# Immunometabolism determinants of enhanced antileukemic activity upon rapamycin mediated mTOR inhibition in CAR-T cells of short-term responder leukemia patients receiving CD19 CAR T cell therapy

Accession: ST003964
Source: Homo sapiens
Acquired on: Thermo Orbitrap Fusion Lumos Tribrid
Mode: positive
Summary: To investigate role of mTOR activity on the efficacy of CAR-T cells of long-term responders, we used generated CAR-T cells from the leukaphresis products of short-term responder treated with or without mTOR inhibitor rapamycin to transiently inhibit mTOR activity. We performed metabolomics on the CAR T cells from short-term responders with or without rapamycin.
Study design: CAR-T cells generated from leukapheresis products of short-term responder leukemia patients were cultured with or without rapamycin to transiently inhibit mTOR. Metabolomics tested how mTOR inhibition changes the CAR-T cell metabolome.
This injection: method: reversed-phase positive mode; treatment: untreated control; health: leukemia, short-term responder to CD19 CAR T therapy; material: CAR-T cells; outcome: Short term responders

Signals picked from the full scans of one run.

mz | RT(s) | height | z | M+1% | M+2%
507.3303 | 846 | 3.4e5 | - | - | -
100.0136 | 846 | 3.3e5 | - | - | -
279.2319 | 846 | 2.1e6 | 1 | 21 | -
319.2255 | 846 | 6.3e5 | - | - | -
453.2474 | 846 | 4.5e5 | - | - | -
597.3252 | 846 | 4.1e5 | - | - | -
307.2635 | 846 | 3.2e5 | - | - | -
581.3306 | 846 | 3.0e5 | - | - | -
314.2692 | 847 | 5.2e5 | - | - | -
277.1797 | 847 | 3.3e5 | - | - | -
302.1601 | 847 | 3.1e5 | - | - | -
321.2424 | 847 | 9.6e5 | - | - | -
328.2483 | 847 | 4.8e5 | - | - | -
704.0094 | 847 | 4.2e5 | - | - | -
587.3039 | 847 | 3.7e5 | - | - | -
802.5943 | 848 | 1.5e6 | - | - | -
790.5893 | 848 | 9.2e5 | 1 | 46 | -
111.5218 | 848 | 6.3e5 | - | - | -
416.3373 | 848 | 6.2e5 | - | - | -
422.2752 | 848 | 3.9e5 | - | - | -
313.2012 | 848 | 3.9e5 | - | - | -
200.2009 | 848 | 2.0e6 | - | - | -
692.3407 | 848 | 1.1e6 | - | - | -
371.1680 | 848 | 4.4e5 | - | - | -
340.3936 | 848 | 4.1e5 | - | - | -
523.3260 | 848 | 3.4e5 | - | - | -
811.6034 | 848 | 3.1e5 | - | - | -
297.2063 | 848 | 3.1e5 | - | - | -
703.5081 | 849 | 4.6e5 | - | - | -
409.1839 | 849 | 3.7e5 | - | - | -
281.2476 | 849 | 3.6e5 | - | - | -
525.2671 | 849 | 3.5e5 | - | - | -
681.4935 | 850 | 7.5e5 | - | - | -
407.2784 | 850 | 4.7e5 | - | - | -
449.2890 | 850 | 4.5e5 | - | - | -
307.1528 | 850 | 4.2e5 | - | - | -
409.2948 | 850 | 3.8e5 | - | - | -
330.2274 | 850 | 3.6e5 | - | - | -
263.1640 | 850 | 3.3e5 | - | - | -
369.2634 | 850 | 3.2e5 | - | - | -
